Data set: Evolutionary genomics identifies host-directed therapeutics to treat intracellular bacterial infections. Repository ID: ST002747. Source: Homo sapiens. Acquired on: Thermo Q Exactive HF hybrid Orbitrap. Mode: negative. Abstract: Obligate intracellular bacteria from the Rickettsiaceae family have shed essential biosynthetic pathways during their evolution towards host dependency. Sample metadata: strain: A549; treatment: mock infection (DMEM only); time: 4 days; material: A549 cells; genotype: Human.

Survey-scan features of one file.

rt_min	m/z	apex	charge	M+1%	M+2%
3.68	118.992	1.3e5	-	-	-
3.69	148.980	1.2e5	-	-	-
3.70	89.021	1.1e6	-	-	-
3.70	132.035	1.1e5	-	-	-
3.70	250.995	1.1e5	-	-	-
3.70	186.997	1.1e5	-	-	-
3.71	321.076	6.7e5	-	-	-
3.71	213.889	4.9e5	-	-	-
3.71	215.886	3.5e5	-	-	-
3.71	203.049	3.4e5	-	-	-
3.71	343.058	2.2e5	-	-	-
3.71	187.049	2.1e5	-	-	-
3.71	211.072	1.8e5	-	-	-
3.71	142.051	1.6e5	-	-	-
3.71	202.038	1.4e5	-	-	-
3.71	319.003	1.4e5	-	-	-
3.71	200.998	1.4e5	-	-	-
3.71	335.092	1.3e5	-	-	-
3.71	198.808	1.3e5	-	-	-
3.71	191.019	1.1e5	-	-	-
3.71	218.988	1.0e5	-	-	-
3.72	89.038	8.9e5	-	-	-
3.72	232.048	5.3e5	-	-	-
3.72	199.072	3.7e5	-	-	-
3.72	289.003	2.3e5	-	-	-
3.72	316.022	2.1e5	-	-	-
3.72	281.037	2.1e5	-	-	-
3.72	144.030	1.6e5	-	-	-
3.72	125.873	1.4e5	-	-	-
3.72	134.895	1.1e5	-	-	-
3.72	90.988	1.7e5	-	-	-
3.73	89.028	1.0e6	-	-	-
3.75	233.040	1.6e5	-	-	-
3.76	116.997	4.6e5	-	-	-
3.76	116.921	1.5e5	-	-	-
3.76	267.021	1.2e6	1	10	42
3.76	294.040	6.1e5	1	10	-
3.76	201.802	4.4e5	-	-	-
3.76	308.998	2.0e5	-	-	-
3.76	425.050	2.0e5	-	-	-
3.76	345.037	1.7e5	-	-	-
3.76	187.049	1.6e5	-	-	-
3.76	387.027	1.5e5	-	-	-
3.76	113.008	1.2e5	-	-	-
3.76	355.909	1.1e5	-	-	-
3.76	183.066	1.1e5	-	-	-
3.76	173.045	1.0e5	-	-	-
3.77	117.042	1.2e6	-	-	-
3.78	229.034	4.3e5	-	-	-
3.78	371.053	3.4e5	-	-	-
3.78	463.097	3.1e5	-	-	-
3.78	260.970	4.0e5	-	-	-
3.78	356.917	1.1e5	-	-	-
3.79	132.923	1.1e5	-	-	-
3.80	363.087	1.3e5	-	-	-
3.80	135.010	1.1e5	-	-	-
3.81	117.377	1.9e5	-	-	-
3.81	244.985	1.4e5	-	-	-
3.81	187.049	1.1e5	-	-	-
3.81	349.071	8.4e5	1	15	-
3.81	130.992	3.2e5	-	-	-
3.81	276.992	1.9e5	-	-	-
3.81	160.935	1.5e5	-	-	-
3.82	174.978	4.1e5	-	-	-
3.82	91.019	2.4e5	-	-	-
3.82	373.010	1.8e5	-	-	-
3.82	393.883	1.7e5	-	-	-
3.82	391.886	1.7e5	-	-	-
3.82	113.989	1.6e5	-	-	-
3.82	307.002	1.6e5	-	-	-
3.82	391.002	1.6e5	-	-	-
3.82	275.865	1.5e5	-	-	-
3.83	201.997	3.3e5	-	-	-
3.83	158.847	1.1e5	-	-	-
3.83	222.983	1.1e5	-	-	-
3.84	145.923	1.3e5	-	-	-
3.85	288.965	5.4e5	-	-	-
3.85	241.884	4.0e5	-	-	-
3.85	243.881	2.8e5	-	-	-
3.85	257.947	2.3e5	-	-	-
3.85	117.377	2.3e5	-	-	-
3.85	116.663	2.2e5	-	-	-
3.85	351.008	1.1e5	-	-	-
3.85	89.008	1.2e6	-	-	-
3.85	216.944	9.6e5	-	-	-
3.85	162.982	2.4e5	-	-	-
3.85	271.963	1.9e5	-	-	-
3.85	174.077	1.8e5	-	-	-
3.85	242.892	1.6e5	-	-	-
3.85	423.008	1.5e5	-	-	-
3.85	136.863	1.4e5	-	-	-
3.85	254.990	1.2e5	-	-	-
3.85	177.042	1.1e5	-	-	-
3.85	368.999	1.1e5	-	-	-
3.85	187.942	1.0e5	-	-	-
3.86	273.002	4.0e5	-	-	-
3.86	208.912	2.1e5	-	-	-
3.86	323.014	1.6e5	-	-	-
3.87	89.039	4.1e5	-	-	-
3.87	185.007	2.2e5	-	-	-
3.87	305.023	1.4e5	-	-	-
3.87	279.009	1.1e5	-	-	-
3.87	176.039	1.2e6	-	-	-
3.87	281.855	5.0e5	-	-	-
3.87	235.046	3.3e5	-	-	-
3.87	258.031	2.5e5	-	-	-
3.88	117.014	1.3e6	-	-	-
3.88	198.808	1.1e5	-	-	-
3.89	187.861	3.8e5	-	-	-
3.89	134.865	3.2e5	-	-	-
3.89	287.957	1.9e5	-	-	-
3.89	257.006	1.1e5	-	-	-
3.90	231.012	2.8e5	-	-	-
3.91	117.377	1.0e5	-	-	-
3.91	117.024	1.1e6	-	-	-
3.91	164.836	5.1e5	-	-	-
3.91	117.026	4.4e5	-	-	-
3.91	117.029	1.8e5	-	-	-
3.91	113.007	1.1e5	-	-	-
3.91	339.008	1.0e5	-	-	-
3.92	193.815	2.1e5	-	-	-
3.92	244.889	1.1e5	-	-	-
3.92	335.014	1.0e5	-	-	-
3.93	206.915	6.2e5	-	-	-
3.93	189.858	2.8e5	-	-	-
3.94	101.934	1.1e5	-	-	-
3.94	257.819	6.8e5	-	-	-
3.94	259.816	2.6e5	-	-	-
3.94	189.077	1.7e5	-	-	-
3.94	146.987	1.3e5	-	-	-
3.95	255.822	7.1e5	-	-	-
3.95	92.996	2.1e5	-	-	-
3.95	258.055	1.5e5	-	-	-
3.95	264.992	1.1e5	-	-	-
3.95	310.947	1.1e5	-	-	-
3.96	117.041	7.2e5	-	-	-
3.96	90.988	2.5e5	-	-	-
3.96	176.975	1.4e5	-	-	-
3.98	117.015	5.7e5	-	-	-
4.00	171.947	3.5e5	-	-	-
4.03	117.043	7.3e5	-	-	-
4.03	213.889	3.2e5	-	-	-
4.03	117.015	2.7e5	-	-	-
4.04	323.808	1.2e5	-	-	-
4.04	113.008	1.1e5	-	-	-
4.05	178.815	2.3e5	-	-	-
4.05	90.988	2.3e5	-	-	-
4.05	146.983	1.1e5	-	-	-
4.05	112.964	1.0e5	-	-	-
4.06	117.041	4.3e5	-	-	-
4.06	90.987	2.1e5	-	-	-
4.06	201.038	2.0e5	-	-	-
4.06	196.945	1.3e5	-	-	-
4.06	178.920	1.1e5	-	-	-
4.06	183.066	1.0e5	-	-	-
4.06	321.811	1.0e5	-	-	-
4.07	220.925	1.1e5	-	-	-
4.07	218.927	1.3e5	-	-	-
4.07	321.076	1.2e5	-	-	-
4.08	68.996	3.9e5	-	-	-
4.08	215.886	2.0e5	-	-	-
4.09	127.001	1.2e5	-	-	-
4.09	91.020	2.2e5	-	-	-
4.09	113.008	1.1e5	-	-	-
4.10	153.067	8.0e5	-	-	-
4.11	345.038	1.4e5	-	-	-
4.14	198.060	2.0e5	-	-	-
4.14	91.006	1.1e5	-	-	-
4.14	91.020	2.1e5	-	-	-
4.15	90.028	9.9e5	-	-	-
4.16	112.963	1.1e5	-	-	-
4.16	89.008	4.3e5	-	-	-
4.18	357.062	4.7e5	1	18	-
4.19	91.019	2.3e5	-	-	-
4.20	136.877	1.2e5	-	-	-
4.22	89.009	4.3e5	-	-	-
4.22	127.001	1.5e5	-	-	-
4.23	112.964	1.0e5	-	-	-
4.24	138.875	1.4e5	-	-	-
4.26	243.755	9.2e5	-	-	-
4.26	165.894	1.2e5	-	-	-
4.26	239.760	7.9e5	-	-	-
4.26	299.772	2.9e5	1	9	-
4.26	245.752	2.6e5	-	-	-
4.27	206.789	9.1e5	-	-	-
4.27	235.926	2.7e5	-	-	-
4.28	208.786	4.1e5	-	-	-
4.28	163.896	1.3e5	-	-	-
4.30	61.988	1.2e6	-	-	-
4.31	204.791	5.9e5	-	-	-
4.33	89.029	1.0e5	-	-	-
4.35	303.766	2.4e5	-	-	-
4.35	233.808	2.3e5	-	-	-
4.36	61.988	1.1e6	-	-	-
4.36	283.710	5.9e5	-	-	-
4.36	301.769	4.7e5	-	-	-
4.36	259.836	2.0e5	-	-	-
4.36	257.839	1.6e5	-	-	-
4.37	287.705	1.3e6	1	3	38
4.37	89.039	2.6e5	-	-	-
4.37	335.650	1.2e5	-	-	-
4.38	253.949	1.3e5	-	-	-
4.38	182.825	6.0e5	-	-	-
4.39	135.011	1.9e5	-	-	-
4.40	254.734	2.0e5	-	-	-
4.41	329.657	1.3e6	1	3	-
4.41	375.605	1.2e6	-	-	-
4.41	373.607	7.8e5	-	-	-
4.41	377.603	7.3e5	-	-	-
4.41	333.653	7.2e5	-	-	-
4.41	292.691	5.8e5	1	8	-
4.41	298.684	5.2e5	1	7	-
4.41	345.719	5.1e5	-	-	-
4.41	222.765	5.0e5	-	-	-
4.41	327.660	4.3e5	-	-	-
4.41	347.717	3.4e5	-	-	-
4.41	180.827	3.0e5	-	-	-
4.41	389.669	2.5e5	-	-	-
4.41	343.721	2.4e5	-	-	-
4.41	177.869	2.4e5	-	-	-
4.41	371.609	2.2e5	-	-	-
4.41	391.667	2.2e5	-	-	-
4.41	218.896	1.9e5	-	-	-
4.41	226.847	1.7e5	-	-	-
4.41	379.601	1.7e5	-	-	-
4.41	255.947	1.3e5	-	-	-
4.41	267.850	1.3e5	-	-	-
4.41	279.756	1.3e5	-	-	-
4.41	179.867	1.3e5	-	-	-
4.41	175.871	1.2e5	-	-	-
4.41	235.931	1.2e5	-	-	-
4.41	220.894	1.1e5	-	-	-
4.41	303.786	1.1e5	-	-	-
4.42	248.741	6.5e5	-	-	-
4.42	233.932	4.5e5	-	-	-
4.42	126.922	4.3e5	-	-	-
4.42	124.924	3.9e5	-	-	-
4.42	224.763	3.6e5	-	-	-
4.42	158.845	3.3e5	-	-	-
4.42	184.823	3.1e5	-	-	-
4.42	205.901	1.9e5	-	-	-
4.42	224.849	1.5e5	-	-	-
4.42	89.009	2.3e5	-	-	-
4.42	265.852	1.3e5	-	-	-
4.42	275.760	1.2e5	-	-	-
4.43	277.758	2.4e5	-	-	-
4.43	80.931	1.2e5	-	-	-
4.44	220.767	2.3e5	-	-	-
4.47	103.004	3.9e5	-	-	-
4.47	231.810	1.7e5	-	-	-
4.50	90.988	2.3e5	-	-	-
4.50	89.009	2.1e5	-	-	-
4.51	61.988	1.2e6	-	-	-
4.51	804.577	1.4e5	-	-	-
4.54	353.049	5.4e5	1	19	5
4.54	776.546	2.1e5	1	41	-
4.54	135.011	2.1e5	-	-	-
4.55	178.815	2.3e5	-	-	-
4.55	127.001	1.8e5	-	-	-
4.55	176.817	1.5e5	-	-	-
4.55	180.813	1.2e5	-	-	-
4.56	89.040	1.7e5	-	-	-
4.61	90.987	2.0e5	-	-	-
4.62	188.933	1.1e5	-	-	-
4.62	127.076	6.9e5	1	9	-
4.62	130.033	6.0e5	-	-	-
4.62	102.949	1.6e5	-	-	-
4.62	180.900	1.5e5	-	-	-
4.62	195.051	1.3e5	-	-	-
4.62	112.040	1.1e5	-	-	-
4.63	135.011	2.0e5	-	-	-
4.65	146.939	7.8e5	-	-	-
4.65	231.044	7.2e5	1	10	6
4.65	299.896	1.7e5	-	-	-
4.65	201.802	1.4e5	-	-	-
4.65	189.932	1.1e5	-	-	-
4.65	336.861	1.0e5	-	-	-
4.65	176.019	1.0e5	-	-	-
4.66	195.811	1.2e6	-	-	-
4.66	185.057	4.5e5	-	-	-
4.66	267.021	1.8e5	-	-	-
4.66	294.040	1.4e5	-	-	-
4.66	89.005	1.3e5	-	-	-
4.66	162.839	1.2e6	1	3	31
4.66	199.805	6.9e5	-	-	-
4.66	257.819	4.3e5	-	-	-
4.66	255.822	4.1e5	-	-	-
4.66	259.816	1.3e5	-	-	-
4.67	160.842	1.3e6	-	-	-
4.67	187.861	5.8e5	-	-	-
4.67	509.289	1.4e5	1	30	-
4.67	301.893	1.2e5	-	-	-
4.67	189.858	3.2e5	-	-	-
4.67	331.133	1.2e5	-	-	-
4.68	90.988	2.2e5	-	-	-
4.70	198.038	1.1e5	-	-	-
4.70	136.863	1.2e5	-	-	-
4.72	88.040	1.0e6	1	4	-
4.72	132.868	4.2e5	-	-	-
4.72	174.058	1.4e5	-	-	-
4.72	156.047	1.2e5	-	-	-
4.74	275.981	1.0e5	-	-	-
4.74	258.055	1.2e5	-	-	-
4.74	415.136	1.1e5	-	-	-
4.75	61.988	1.1e6	-	-	-
4.77	135.024	1.0e5	-	-	-
4.78	90.988	2.0e5	-	-	-
4.79	374.121	1.3e6	1	16	-
4.79	61.988	1.2e6	-	-	-
4.80	90.987	2.6e5	-	-	-
4.81	418.093	3.5e5	-	-	-
4.81	278.952	1.1e5	-	-	-
4.81	111.020	4.6e5	-	-	-
4.81	89.041	1.2e5	-	-	-
4.82	397.148	2.4e5	1	23	-
4.82	157.027	1.7e5	-	-	-
4.84	126.905	1.2e6	-	-	-
4.84	171.008	2.0e5	-	-	-
4.84	311.993	1.4e5	-	-	-
4.84	289.154	1.3e5	-	-	-
4.85	329.085	6.0e5	-	-	-
4.85	234.956	1.8e5	-	-	-
4.87	167.056	1.0e6	-	-	-
4.88	123.056	1.2e5	-	-	-
4.88	201.034	7.0e5	-	-	-
4.88	388.993	1.5e5	-	-	-
4.89	298.807	2.2e5	-	-	-
4.90	333.094	9.8e5	1	17	-
4.90	167.046	3.7e5	-	-	-
4.91	747.567	1.2e6	1	49	-
4.91	304.063	5.5e5	-	-	-
4.91	358.059	3.5e5	-	-	-
4.91	90.988	2.4e5	-	-	-
4.91	242.995	1.7e5	-	-	-
4.91	288.981	1.6e5	-	-	-
4.91	289.161	1.5e5	-	-	-
4.91	371.071	1.5e5	-	-	-
4.91	341.039	1.4e5	-	-	-
4.91	403.077	1.1e5	-	-	-
4.92	445.104	4.5e5	-	-	-
4.92	379.101	2.8e5	-	-	-
4.92	347.073	1.6e5	-	-	-
4.95	61.988	8.8e5	-	-	-
4.95	180.016	3.7e5	-	-	-
4.95	181.037	3.4e5	-	-	-
4.95	92.025	3.1e5	-	-	-
4.95	110.025	2.9e5	-	-	-
4.95	132.049	2.1e5	-	-	-
4.95	311.989	1.4e5	-	-	-
4.95	60.767	1.4e5	-	-	-
4.95	72.269	1.3e5	-	-	-
4.95	244.059	1.2e5	-	-	-
4.95	280.042	9.5e5	-	-	-
4.95	266.090	6.0e5	1	10	-
4.95	136.028	3.8e5	-	-	-
4.95	424.086	3.2e5	-	-	-
4.95	90.987	2.6e5	-	-	-
4.95	311.050	2.5e5	-	-	-
4.95	356.121	2.3e5	-	-	-
4.95	389.062	2.1e5	-	-	-
4.95	200.056	2.0e5	-	-	-
4.95	203.019	2.0e5	-	-	-
4.95	60.766	1.8e5	-	-	-
4.95	72.267	1.8e5	-	-	-
4.95	421.068	1.4e5	-	-	-
4.95	152.035	1.2e5	-	-	-
4.97	61.988	9.0e5	-	-	-
4.97	111.020	5.4e5	-	-	-
4.97	135.036	2.3e5	1	15	-
4.97	339.064	4.6e5	-	-	-
4.97	135.061	3.6e5	-	-	-
4.97	291.072	3.1e5	-	-	-
4.97	342.987	2.8e5	-	-	-
4.97	245.067	2.4e5	-	-	-
4.97	78.024	1.7e5	-	-	-
4.97	78.026	1.3e5	-	-	-
4.97	135.050	1.2e5	-	-	-
4.97	300.157	1.1e5	-	-	-
4.98	173.926	1.7e5	-	-	-
4.98	328.079	1.3e5	-	-	-
4.98	412.020	1.1e5	-	-	-
4.99	380.083	3.8e5	-	-	-
4.99	749.574	1.5e5	-	-	-
4.99	366.014	1.4e5	-	-	-
4.99	745.551	1.4e5	-	-	-
5.02	719.535	2.2e5	-	-	-
5.03	354.106	1.1e6	1	15	-
5.03	68.996	2.4e5	-	-	-
5.05	126.905	1.2e6	-	-	-
5.05	91.020	2.5e5	-	-	-
5.07	90.987	2.3e5	-	-	-
5.07	134.865	3.5e5	-	-	-
5.07	195.811	2.3e5	-	-	-
5.08	94.995	4.7e5	-	-	-
5.08	197.808	2.7e5	-	-	-
5.08	255.822	2.5e5	-	-	-
5.08	257.819	2.5e5	-	-	-
5.08	144.967	1.1e5	-	-	-
5.09	160.842	1.3e6	-	-	-
5.09	162.839	1.2e6	1	3	29
